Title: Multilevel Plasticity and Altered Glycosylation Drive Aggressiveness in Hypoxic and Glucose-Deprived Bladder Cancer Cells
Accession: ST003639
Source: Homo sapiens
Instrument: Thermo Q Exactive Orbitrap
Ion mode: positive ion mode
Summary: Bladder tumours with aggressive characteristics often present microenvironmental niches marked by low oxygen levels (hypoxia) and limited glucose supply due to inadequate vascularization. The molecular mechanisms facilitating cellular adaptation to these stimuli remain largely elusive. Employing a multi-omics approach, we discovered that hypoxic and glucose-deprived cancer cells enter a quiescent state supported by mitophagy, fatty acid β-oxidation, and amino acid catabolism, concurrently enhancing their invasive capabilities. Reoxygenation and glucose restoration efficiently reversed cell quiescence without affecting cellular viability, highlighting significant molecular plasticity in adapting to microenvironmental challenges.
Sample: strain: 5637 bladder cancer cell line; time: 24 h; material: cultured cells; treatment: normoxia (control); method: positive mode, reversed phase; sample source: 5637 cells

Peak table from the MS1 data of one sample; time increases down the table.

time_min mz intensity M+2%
7.83 110.522 1.9e5 -
7.83 295.648 1.8e5 -
7.83 580.292 1.6e5 -
7.83 518.322 1.2e5 -
7.83 309.623 1.1e5 -
7.83 90.075 8.8e4 -
7.83 498.460 6.4e4 -
7.83 247.227 6.3e4 -
7.85 546.355 7.8e4 -
7.85 83.015 5.4e4 -
7.85 162.099 4.5e4 -
7.87 291.253 1.9e5 -
7.87 91.055 5.7e4 -
7.89 136.017 2.2e5 -
7.89 127.075 1.3e5 -
7.89 98.985 1.1e5 -
7.89 186.981 8.6e4 -
7.89 257.977 5.4e4 -
7.89 103.956 4.6e4 -
7.92 309.206 1.2e5 -
7.92 214.216 1.2e5 -
7.92 211.109 8.7e4 -
7.92 166.065 5.9e4 -
7.92 114.096 5.3e4 -
7.94 412.777 9.5e4 -
7.94 164.126 8.2e4 -
7.94 177.102 4.8e4 -
7.96 280.655 3.6e5 -
7.96 136.017 2.0e5 -
7.96 136.038 9.5e4 -
7.96 413.266 8.9e4 -
7.96 175.081 7.2e4 -
7.96 199.130 5.7e4 -
7.96 102.031 4.3e4 -
7.98 136.064 1.9e5 -
7.98 127.075 1.1e5 -
8.00 313.961 9.6e4 -
8.00 141.110 5.0e4 -
8.03 238.943 7.4e4 -
8.05 116.053 6.0e4 -
8.05 165.068 5.4e4 -
8.07 434.339 3.8e5 -
8.07 287.198 2.9e5 -
8.07 179.118 9.4e4 -
8.07 303.172 8.2e4 -
8.07 206.118 6.9e4 -
8.07 282.905 6.0e4 -
8.07 245.078 5.6e4 -
8.07 129.128 4.3e4 -
8.09 247.206 1.4e5 -
8.09 271.227 1.0e5 -
8.09 312.362 7.2e4 -
8.09 161.107 4.9e4 -
8.09 706.594 4.5e4 -
8.09 328.936 3.9e4 -
8.11 249.185 2.5e5 -
8.11 259.631 1.5e5 -
8.11 253.216 6.7e4 -
8.11 299.221 5.9e4 -
8.14 235.169 1.8e5 -
8.14 259.139 1.5e5 -
8.14 174.136 4.2e4 -
8.16 136.065 1.3e5 -
8.16 114.096 5.1e4 -
8.16 177.091 5.1e4 -
8.18 288.142 1.4e5 -
8.18 136.005 1.2e5 -
8.18 288.641 9.0e4 -
8.18 272.666 8.4e4 -
8.20 606.307 1.6e5 -
8.20 322.631 1.3e5 -
8.20 544.337 1.2e5 -
8.20 241.216 7.8e4 -
8.22 89.060 9.9e4 -
8.22 260.657 7.8e4 -
8.25 151.097 3.8e5 -
8.25 352.306 3.6e5 -
8.25 267.156 2.8e5 -
8.25 171.102 1.9e5 -
8.25 115.039 1.9e5 -
8.25 107.071 1.6e5 -
8.25 335.279 1.6e5 -
8.25 128.144 4.9e4 -
8.27 355.224 3.4e5 -
8.27 313.235 1.8e5 -
8.27 136.031 1.6e5 -
8.27 264.253 1.6e5 -
8.27 127.075 1.1e5 -
8.27 257.977 5.7e4 -
8.27 166.065 5.2e4 -
8.27 114.097 4.3e4 -
8.29 704.578 7.9e4 -
8.29 114.099 5.3e4 -
8.29 102.040 5.1e4 -
8.29 273.955 5.0e4 -
8.29 84.509 4.6e4 -
8.29 168.010 4.4e4 -
8.31 245.078 6.1e4 -
8.33 206.190 1.4e5 -
8.33 136.038 8.6e4 -
